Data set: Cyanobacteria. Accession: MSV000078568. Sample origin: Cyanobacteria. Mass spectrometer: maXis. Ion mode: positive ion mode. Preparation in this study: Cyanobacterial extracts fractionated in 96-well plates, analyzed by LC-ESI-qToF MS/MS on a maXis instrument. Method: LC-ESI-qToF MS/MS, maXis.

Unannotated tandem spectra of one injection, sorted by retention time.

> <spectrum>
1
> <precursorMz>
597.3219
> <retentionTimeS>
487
mz Intensity
181.189 36
187.038 38
226.946 38
259.090 42
271.155 42
291.125 41
291.240 36
292.230 37
313.269 48
333.240 100
345.143 39
353.004 44
429.081 40
439.258 37
458.529 38
472.126 39
485.228 42
508.748 43
521.151 38
552.894 43
594.311 41
595.345 50
END

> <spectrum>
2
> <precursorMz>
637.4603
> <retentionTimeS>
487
mz Intensity
76.006 6
160.970 6
269.028 7
289.914 6
293.077 6
305.994 6
328.131 6
333.151 6
333.238 100
334.158 7
334.240 14
335.214 5
335.251 7
345.243 6
363.932 5
434.283 6
447.274 5
460.291 7
499.155 6
519.289 7
536.216 6
556.860 6
END

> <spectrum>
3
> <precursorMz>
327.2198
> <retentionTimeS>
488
mz Intensity
180.058 11
181.131 12
186.074 13
194.045 12
199.925 14
218.101 14
221.103 11
223.165 12
241.053 12
251.112 11
251.169 12
262.153 11
270.128 14
271.241 13
274.914 13
284.146 13
285.279 16
286.308 13
303.685 13
323.140 14
325.218 12
325.270 100
END

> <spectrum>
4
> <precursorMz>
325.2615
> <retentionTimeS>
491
mz Intensity
135.112 42
142.059 44
182.099 50
183.064 47
198.144 43
215.177 50
231.177 58
252.169 59
266.784 52
267.217 42
268.302 43
279.231 43
282.223 47
284.313 42
285.270 45
286.309 100
292.169 54
295.191 42
301.700 42
308.133 52
315.175 61
323.225 62
END

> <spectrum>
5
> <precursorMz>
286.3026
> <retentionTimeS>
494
mz Intensity
68.043 14
133.049 15
155.113 16
158.964 15
167.864 14
182.204 15
203.115 14
206.113 15
211.066 16
219.907 14
220.938 16
226.005 15
235.138 20
240.920 14
243.231 33
247.160 18
247.240 14
259.174 14
267.263 15
268.299 14
282.278 17
284.296 100
END

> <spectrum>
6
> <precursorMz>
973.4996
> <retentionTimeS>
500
mz Intensity
402.260 3
438.239 4
462.280 18
463.285 6
498.258 100
499.260 30
500.256 45
501.260 8
502.260 2
END

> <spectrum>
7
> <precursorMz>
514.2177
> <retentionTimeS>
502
mz Intensity
150.110 86
156.891 75
189.073 72
226.951 68
229.142 89
232.038 84
249.110 79
264.168 68
282.129 70
285.186 74
293.286 70
294.173 70
307.156 70
324.185 100
370.061 68
409.300 70
438.776 75
453.201 97
460.151 82
475.680 74
511.386 88
512.313 74
END

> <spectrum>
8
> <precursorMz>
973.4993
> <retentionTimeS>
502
mz Intensity
402.262 3
438.236 3
462.281 13
463.285 3
498.260 100
499.262 25
500.257 40
501.259 8
502.262 2
END

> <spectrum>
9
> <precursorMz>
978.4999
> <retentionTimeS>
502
mz Intensity
94.953 5
135.038 5
266.064 6
402.270 9
416.032 6
428.976 5
438.228 7
439.289 6
440.234 7
462.280 28
463.283 14
464.315 7
497.335 6
498.106 6
498.259 100
499.262 52
500.257 84
501.258 35
502.259 8
670.803 5
866.773 6
874.095 6
END

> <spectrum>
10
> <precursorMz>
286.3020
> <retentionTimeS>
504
mz Intensity
47.017 58
127.109 44
133.102 49
148.985 55
213.181 52
215.086 56
219.797 43
220.935 100
227.206 63
228.868 50
230.059 66
234.984 51
247.206 48
247.247 48
254.107 53
261.759 52
264.154 64
267.288 57
268.300 44
284.239 45
284.294 45
284.329 44
END

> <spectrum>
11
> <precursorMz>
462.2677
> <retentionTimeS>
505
mz Intensity
151.135 87
155.108 75
200.051 91
207.002 87
208.991 65
226.948 65
228.907 69
236.185 95
311.261 82
329.149 64
366.131 100
382.068 65
386.355 73
392.333 76
394.876 93
420.696 80
429.020 98
439.205 87
460.270 84
END

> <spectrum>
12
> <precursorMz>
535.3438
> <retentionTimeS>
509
mz Intensity
144.070 61
157.065 54
184.902 53
201.065 57
217.084 53
235.127 54
251.168 54
272.050 54
283.182 57
315.198 53
379.376 57
420.242 66
430.228 55
460.051 57
469.293 54
477.247 59
490.706 60
503.513 59
517.390 64
521.955 59
525.320 60
533.335 100
END

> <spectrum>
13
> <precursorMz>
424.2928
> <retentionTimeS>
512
mz Intensity
110.061 10
111.041 10
114.057 7
121.102 7
128.068 17
135.116 7
167.144 7
170.082 16
182.082 7
220.934 6
228.886 7
234.051 6
237.219 44
238.222 23
267.109 7
288.920 15
334.398 7
364.283 100
364.343 7
365.286 42
382.293 9
405.338 6
END

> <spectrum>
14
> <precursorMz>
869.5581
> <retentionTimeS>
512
mz Intensity
364.285 5
386.266 14
387.270 6
446.287 100
447.289 29
448.293 5
END

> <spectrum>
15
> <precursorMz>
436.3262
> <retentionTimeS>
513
mz Intensity
152.988 10
184.890 10
214.182 9
220.937 10
226.921 8
227.224 10
242.212 19
243.211 8
245.024 7
246.047 9
255.085 11
267.126 9
270.202 8
270.243 100
271.248 25
272.245 17
294.190 9
319.230 10
319.792 8
365.343 9
401.205 10
419.232 10
END

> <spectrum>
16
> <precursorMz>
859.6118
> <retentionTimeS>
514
mz Intensity
269.826 2
270.244 3
364.281 2
386.265 26
387.269 2
436.339 6
437.341 3
446.210 3
446.286 100
446.363 2
447.214 2
447.292 25
448.292 7
END

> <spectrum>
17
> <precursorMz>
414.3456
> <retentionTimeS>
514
mz Intensity
136.111 4
151.116 4
171.135 4
205.193 3
214.181 5
226.217 5
227.201 4
232.191 5
242.213 9
247.078 3
250.988 3
260.230 6
270.120 3
270.243 100
271.248 14
288.253 11
342.174 4
370.305 4
381.189 4
396.342 5
400.711 4
414.352 8
END

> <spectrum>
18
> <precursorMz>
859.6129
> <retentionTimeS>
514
mz Intensity
364.282 3
386.262 12
436.339 9
437.346 4
446.286 100
447.291 25
448.292 11
END

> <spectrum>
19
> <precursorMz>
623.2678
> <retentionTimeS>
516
mz Intensity
277.190 21
429.769 21
460.219 33
468.094 20
485.225 46
515.243 30
515.748 25
516.234 29
521.256 30
531.238 49
532.194 21
532.236 26
549.242 100
550.261 24
559.231 63
559.323 21
560.232 48
563.275 22
586.789 22
591.256 27
598.281 26
621.386 27
END

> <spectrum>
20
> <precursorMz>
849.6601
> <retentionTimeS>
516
mz Intensity
200.950 6
214.180 18
215.182 6
221.167 6
237.216 7
262.039 6
269.976 6
270.237 11
306.179 7
322.151 7
335.869 8
365.045 7
389.274 6
436.337 100
437.344 25
438.339 6
446.288 8
490.847 6
541.797 7
580.735 7
755.174 7
808.901 6
END

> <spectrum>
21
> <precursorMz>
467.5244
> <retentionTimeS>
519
mz Intensity
129.075 90
132.987 64
135.049 66
183.032 84
188.080 87
221.044 69
262.149 70
262.920 69
286.182 62
295.153 75
308.867 67
339.271 77
342.048 85
374.199 72
395.228 64
403.165 90
424.304 87
426.727 100
459.519 64
464.335 70
465.224 75
465.258 67
END

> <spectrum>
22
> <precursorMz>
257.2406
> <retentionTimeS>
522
mz Intensity
65.012 69
95.084 69
103.082 74
108.085 63
117.092 80
123.121 100
131.023 69
132.052 90
135.119 86
155.991 66
159.139 64
187.990 66
189.105 64
191.182 83
193.133 74
213.156 81
214.864 64
232.925 67
241.005 67
245.111 81
253.165 66
255.161 74
END

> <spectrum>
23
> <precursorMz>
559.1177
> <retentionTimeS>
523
mz Intensity
165.161 11
174.222 9
185.959 9
187.172 7
220.030 8
224.063 9
226.040 9
275.138 7
300.249 9
301.084 8
301.211 100
302.214 34
304.124 8
304.225 9
312.874 8
314.210 9
318.185 8
330.880 8
352.896 8
358.052 7
438.254 8
450.271 8
END

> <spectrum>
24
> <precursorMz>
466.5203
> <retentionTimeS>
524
mz Intensity
132.907 45
159.969 52
242.279 56
257.241 53
280.163 47
295.189 53
300.129 51
332.062 47
335.156 55
338.729 64
352.852 51
365.278 61
369.272 46
387.185 54
416.465 48
425.194 45
427.285 47
441.221 46
441.334 48
446.942 60
449.834 100
459.335 57
END

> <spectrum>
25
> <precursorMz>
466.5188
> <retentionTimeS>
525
mz Intensity
92.885 69
95.090 53
105.073 100
107.967 71
108.046 59
135.114 60
190.944 59
203.126 57
295.193 55
303.220 53
313.192 55
313.713 68
341.173 56
349.056 64
355.279 59
360.131 55
422.654 55
424.311 97
429.276 64
443.181 71
463.470 65
464.339 60
END

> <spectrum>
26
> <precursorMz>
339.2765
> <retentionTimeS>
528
mz Intensity
93.100 37
128.831 31
139.026 43
141.151 42
227.079 44
243.033 40
257.248 100
267.158 39
273.177 40
273.997 35
275.260 32
283.068 37
294.230 73
295.196 57
296.197 34
301.202 56
303.231 40
313.204 70
314.212 39
324.327 41
331.219 72
333.187 36
END

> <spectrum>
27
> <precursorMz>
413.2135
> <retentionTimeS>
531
mz Intensity
65.918 44
111.117 56
135.056 48
214.177 100
218.064 42
220.032 64
232.155 46
270.248 65
271.240 97
281.911 46
288.201 44
292.696 45
300.142 51
301.209 89
302.215 43
315.690 45
329.683 66
373.209 48
373.283 44
395.202 43
396.339 46
411.306 58
END

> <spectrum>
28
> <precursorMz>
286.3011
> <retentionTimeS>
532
mz Intensity
80.908 9
91.010 11
97.992 11
122.107 12
134.093 11
139.097 10
143.044 12
150.063 14
159.139 10
211.073 10
212.989 9
213.091 9
220.934 27
228.199 10
248.239 9
259.038 9
265.008 9
269.306 10
269.329 11
272.161 9
273.697 11
284.295 100
END

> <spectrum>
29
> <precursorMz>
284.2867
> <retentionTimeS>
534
mz Intensity
64.076 59
83.878 67
99.004 58
100.076 64
102.101 83
121.100 62
126.103 83
142.118 68
149.131 73
156.185 80
156.885 62
171.136 79
188.900 59
190.242 86
191.180 76
198.960 68
214.952 67
220.080 58
242.255 65
265.148 73
265.258 100
278.968 68
END

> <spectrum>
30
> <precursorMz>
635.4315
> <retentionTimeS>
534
mz Intensity
107.086 22
126.949 28
135.065 22
144.099 24
226.955 31
295.150 23
302.222 21
306.287 21
393.235 21
420.222 21
451.211 22
465.220 67
503.237 28
523.229 23
533.339 33
565.244 100
566.259 31
579.284 23
580.263 29
597.406 20
632.448 21
633.429 34
END

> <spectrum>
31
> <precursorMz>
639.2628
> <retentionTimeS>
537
mz Intensity
226.955 19
347.258 8
401.866 8
455.801 8
465.228 50
466.223 12
480.247 21
481.261 16
505.259 10
521.256 18
522.258 20
538.248 10
565.243 100
565.342 9
566.240 54
567.244 10
568.251 10
607.246 9
635.436 12
636.443 11
637.434 12
637.469 8
END

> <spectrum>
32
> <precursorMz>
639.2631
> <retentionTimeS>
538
mz Intensity
373.210 11
452.235 13
465.226 63
477.230 11
480.259 19
481.258 12
482.273 17
492.203 11
503.234 12
505.237 13
521.245 18
537.230 13
537.258 13
552.269 18
552.299 15
565.241 100
566.244 47
567.251 27
580.276 11
635.453 11
637.369 11
637.425 15
END

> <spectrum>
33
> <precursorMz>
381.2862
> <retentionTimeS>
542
mz Intensity
109.101 100
145.193 55
149.134 61
183.116 55
200.956 67
202.905 57
239.238 57
270.193 56
284.288 60
295.188 60
316.130 63
317.132 59
331.226 62
332.172 63
335.190 59
339.192 62
341.255 57
364.310 69
365.327 91
367.169 62
379.261 67
379.302 62
END

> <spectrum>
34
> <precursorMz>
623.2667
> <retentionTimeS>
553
mz Intensity
109.025 29
263.125 29
264.129 28
304.225 28
418.893 33
475.232 31
481.265 31
486.098 29
505.683 31
521.251 28
545.263 52
546.260 42
554.384 30
573.251 100
577.341 29
582.748 31
598.351 29
605.255 31
605.290 36
619.068 28
620.411 31
621.323 35
END

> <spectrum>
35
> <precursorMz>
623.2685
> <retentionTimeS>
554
mz Intensity
132.987 20
174.035 23
227.959 21
347.250 19
395.128 22
397.120 23
400.033 22
422.241 24
423.241 22
443.188 22
459.249 20
536.349 20
545.252 100
546.247 24
547.251 20
564.268 27
573.253 57
574.249 32
605.277 22
620.365 20
621.318 22
621.380 24
END

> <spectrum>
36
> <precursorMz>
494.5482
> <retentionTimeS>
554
mz Intensity
103.984 25
134.940 29
157.994 30
158.961 24
194.991 35
226.956 19
242.280 26
271.325 22
273.082 22
288.918 100
293.258 22
356.906 23
367.277 24
385.224 27
390.213 24
458.336 22
471.810 25
492.545 34
END

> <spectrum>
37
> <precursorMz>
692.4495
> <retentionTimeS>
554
mz Intensity
143.087 74
158.961 68
165.827 81
173.133 71
208.126 78
209.129 66
242.277 69
249.162 82
251.167 87
386.194 74
386.237 100
407.251 75
414.270 85
419.271 87
446.071 69
456.851 71
473.298 75
566.904 75
588.560 75
595.214 81
689.685 72
690.799 66
END

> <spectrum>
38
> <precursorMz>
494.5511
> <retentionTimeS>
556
mz Intensity
140.979 42
217.075 33
226.952 82
256.265 47
265.264 33
276.997 30
288.915 100
317.982 32
381.296 38
382.293 31
383.293 34
385.229 32
435.209 32
445.315 32
455.130 42
458.252 33
475.344 36
477.403 32
481.194 36
485.829 45
492.282 31
492.556 34
END

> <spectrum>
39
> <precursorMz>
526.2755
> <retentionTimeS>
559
mz Intensity
131.084 15
135.052 15
154.049 13
158.966 16
165.097 14
184.893 17
253.872 15
330.935 17
355.158 14
356.131 16
406.148 17
430.295 15
442.364 14
443.943 14
461.308 17
467.265 18
490.307 17
492.282 14
522.591 16
523.596 95
524.358 100
524.605 23
END

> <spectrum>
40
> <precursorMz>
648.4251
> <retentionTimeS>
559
mz Intensity
173.105 80
235.983 65
249.150 67
255.142 75
323.021 59
334.842 68
336.169 68
337.112 59
370.221 61
376.235 68
493.255 65
502.144 61
503.206 61
522.192 57
556.833 65
586.246 59
593.134 61
596.269 61
628.428 67
632.619 74
645.280 100
646.266 88
END

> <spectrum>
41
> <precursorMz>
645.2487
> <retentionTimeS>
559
mz Intensity
51.905 46
216.970 62
226.951 100
238.140 44
255.161 39
256.263 46
281.130 40
288.182 45
372.192 41
377.684 43
441.882 40
442.891 43
475.283 41
476.226 45
493.241 43
518.904 43
536.129 44
537.448 56
570.318 45
585.241 43
601.398 44
613.243 71
END

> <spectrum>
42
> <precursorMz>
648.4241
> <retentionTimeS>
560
mz Intensity
128.950 57
135.051 52
242.924 56
253.279 53
265.151 52
299.177 53
360.137 54
429.200 53
442.864 93
444.860 52
446.891 70
463.296 54
473.254 56
559.526 56
577.769 57
582.847 63
586.717 55
615.481 55
632.612 78
645.250 100
645.436 53
646.266 84
END

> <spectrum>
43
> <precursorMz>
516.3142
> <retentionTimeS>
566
mz Intensity
107.977 11
114.084 11
149.138 12
179.132 12
192.065 12
206.040 36
219.049 25
235.118 12
236.054 12
274.069 100
293.129 11
318.242 11
351.716 13
378.025 12
387.362 12
440.311 13
449.404 11
474.196 13
480.807 12
498.316 19
499.327 12
514.304 13
END

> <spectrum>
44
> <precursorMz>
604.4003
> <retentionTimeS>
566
mz Intensity
127.042 43
146.062 47
151.137 49
175.075 46
228.023 45
247.282 37
250.006 100
252.024 47
285.253 42
295.704 42
297.020 38
320.233 57
332.988 40
371.168 41
385.288 42
393.264 45
399.243 42
465.340 38
473.499 45
477.814 42
493.498 44
538.318 45
END

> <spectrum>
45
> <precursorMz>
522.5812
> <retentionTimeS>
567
mz Intensity
182.083 59
196.091 47
205.199 48
226.966 61
241.207 44
245.189 54
270.329 68
276.197 49
318.892 51
320.869 100
330.194 59
379.079 61
388.847 46
405.856 57
452.325 50
453.256 48
466.819 48
483.054 57
489.391 62
497.282 44
519.351 76
520.357 51
END

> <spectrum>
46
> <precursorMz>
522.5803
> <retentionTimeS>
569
mz Intensity
73.078 65
158.994 77
184.885 77
186.919 62
224.117 57
237.769 65
247.851 62
252.884 59
265.139 51
270.317 83
288.916 100
290.108 64
320.852 51
321.867 93
374.354 61
456.826 57
472.248 59
496.274 57
519.395 51
520.366 57
520.577 51
END

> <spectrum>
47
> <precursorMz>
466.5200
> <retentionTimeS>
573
mz Intensity
226.956 12
228.955 9
238.881 9
241.268 11
242.209 54
242.288 25
270.242 51
271.243 19
272.270 10
323.822 11
408.811 9
423.321 10
424.329 11
425.334 10
438.320 11
438.441 10
441.334 9
463.323 15
464.236 10
464.282 10
464.369 100
464.468 11
END

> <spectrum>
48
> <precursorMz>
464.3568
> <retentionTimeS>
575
mz Intensity
192.180 18
226.952 23
242.210 75
243.217 25
259.324 16
270.242 100
271.247 37
279.244 15
292.230 15
296.300 15
298.276 41
303.219 18
319.236 18
365.046 16
423.320 34
423.861 14
424.328 22
429.812 15
438.325 15
442.163 17
444.342 15
461.295 18
END

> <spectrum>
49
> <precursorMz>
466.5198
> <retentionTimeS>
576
mz Intensity
126.997 7
164.993 8
242.210 21
242.243 9
243.215 20
254.866 10
271.244 13
298.270 37
299.275 7
317.092 8
339.209 8
351.888 10
352.302 7
365.309 9
367.328 8
371.383 9
399.743 9
427.130 8
440.065 8
449.349 8
456.205 9
464.371 100
END

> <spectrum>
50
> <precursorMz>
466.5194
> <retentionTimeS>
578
mz Intensity
83.105 9
109.100 7
146.048 9
170.990 7
172.979 7
200.220 7
214.181 20
214.252 7
215.057 8
228.961 8
232.131 7
242.210 7
246.856 8
261.139 7
270.243 23
271.254 8
297.247 7
298.273 13
299.279 9
454.982 7
463.350 8
464.370 100
END

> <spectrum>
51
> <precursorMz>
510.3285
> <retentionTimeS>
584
mz Intensity
158.967 10
202.090 10
254.293 10
272.233 11
279.090 11
286.315 11
288.916 12
313.176 12
320.256 10
372.164 10
374.229 13
374.872 10
378.899 10
396.307 13
398.847 10
405.336 10
422.304 12
442.873 10
506.841 11
507.877 13
508.353 12
508.584 100
END

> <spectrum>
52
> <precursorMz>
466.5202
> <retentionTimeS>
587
mz Intensity
158.967 32
214.264 38
243.284 54
279.238 37
300.154 43
306.180 37
307.184 38
329.241 62
330.258 35
351.884 35
358.366 33
358.901 35
376.703 38
382.267 35
384.215 33
386.998 36
389.806 41
397.236 46
405.844 38
425.228 69
464.313 33
464.369 100
END

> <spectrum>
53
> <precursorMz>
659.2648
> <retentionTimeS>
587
mz Intensity
146.915 42
200.951 44
241.105 53
252.884 42
273.145 46
323.075 43
329.182 44
340.211 47
350.315 42
388.845 43
418.727 63
430.915 59
509.195 74
520.317 71
527.206 100
537.237 57
541.234 57
542.237 78
607.388 46
628.258 82
657.344 46
657.432 88
END

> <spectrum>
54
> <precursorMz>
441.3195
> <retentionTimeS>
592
mz Intensity
158.966 48
175.072 46
226.945 58
238.902 47
288.246 43
293.228 53
317.298 57
326.824 64
343.260 52
347.789 100
373.187 43
382.188 44
383.185 44
385.233 44
386.817 43
391.336 43
399.453 57
410.814 53
411.314 46
423.845 43
439.336 44
439.780 46
END

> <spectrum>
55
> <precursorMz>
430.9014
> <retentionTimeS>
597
mz Intensity
121.105 7
136.083 5
158.965 15
226.952 100
228.953 6
279.139 7
311.318 6
320.850 8
332.862 6
335.128 6
349.184 6
359.698 6
362.963 9
382.845 7
384.950 7
398.349 7
411.360 7
417.255 7
428.226 7
428.294 8
429.317 12
429.388 6
END

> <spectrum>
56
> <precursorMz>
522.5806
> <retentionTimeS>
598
mz Intensity
115.075 51
136.009 48
162.843 68
173.805 65
184.888 52
209.127 49
226.967 60
270.167 48
299.190 55
320.897 54
388.861 100
407.282 52
412.298 49
413.264 49
426.901 49
430.925 49
455.338 49
458.318 67
485.131 77
490.820 73
519.426 65
520.578 68
END

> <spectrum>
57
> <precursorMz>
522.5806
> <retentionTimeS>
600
mz Intensity
95.083 55
127.073 52
184.888 75
185.887 57
217.153 53
218.934 58
271.324 51
292.306 49
320.863 100
385.125 52
388.855 80
389.864 52
411.833 54
441.323 52
456.837 56
480.211 61
488.261 52
490.334 57
496.848 55
519.579 52
520.426 81
520.558 74
END

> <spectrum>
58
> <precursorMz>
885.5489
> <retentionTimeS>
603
mz Intensity
145.082 5
175.135 4
211.083 4
226.950 5
258.060 4
282.878 4
408.828 4
410.493 4
413.266 55
414.265 19
490.320 4
493.140 4
494.564 44
495.299 100
495.563 9
496.302 28
497.310 6
499.218 4
608.259 5
609.271 4
881.550 4
882.806 6
END

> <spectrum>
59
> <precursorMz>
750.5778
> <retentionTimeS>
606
mz Intensity
134.996 5
177.172 7
187.232 5
189.016 6
226.953 6
239.226 5
243.130 5
301.136 10
358.215 6
360.271 5
361.337 5
377.797 5
387.134 7
413.174 6
413.266 100
414.272 44
530.320 5
548.682 5
709.341 5
710.366 7
711.378 6
734.358 5
END

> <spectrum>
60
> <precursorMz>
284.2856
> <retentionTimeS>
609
mz Intensity
103.008 55
108.891 55
151.155 57
156.183 58
159.119 61
159.919 96
176.867 57
191.111 61
206.235 63
210.230 63
216.984 58
219.992 91
224.206 73
237.989 59
253.026 69
266.275 100
267.083 82
267.299 59
270.247 59
275.197 58
279.873 54
281.724 80
END

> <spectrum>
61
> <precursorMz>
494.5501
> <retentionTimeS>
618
mz Intensity
145.975 27
158.963 48
184.881 26
207.114 28
226.949 100
242.237 26
242.286 78
259.795 33
263.159 26
268.288 28
270.308 35
285.818 28
288.923 41
297.219 32
305.132 29
353.278 33
360.327 26
362.928 60
377.800 25
460.270 37
489.975 34
492.550 38
END

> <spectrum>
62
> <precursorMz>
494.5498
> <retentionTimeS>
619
mz Intensity
121.100 33
156.915 33
158.975 24
180.983 26
218.991 32
226.949 100
242.275 54
243.278 42
262.848 23
284.288 27
288.918 80
361.794 23
366.191 29
419.826 37
426.257 26
440.063 38
459.036 33
484.807 26
492.299 31
492.361 26
492.543 51
492.980 32
END

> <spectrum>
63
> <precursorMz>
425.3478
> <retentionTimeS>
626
mz Intensity
123.120 51
148.956 46
221.017 60
237.147 49
239.889 63
288.916 49
310.282 45
310.833 100
332.887 52
357.906 46
359.143 49
360.343 53
362.223 46
385.242 47
385.336 63
387.237 58
391.234 57
393.402 51
399.326 60
401.230 60
409.336 57
421.162 51
END
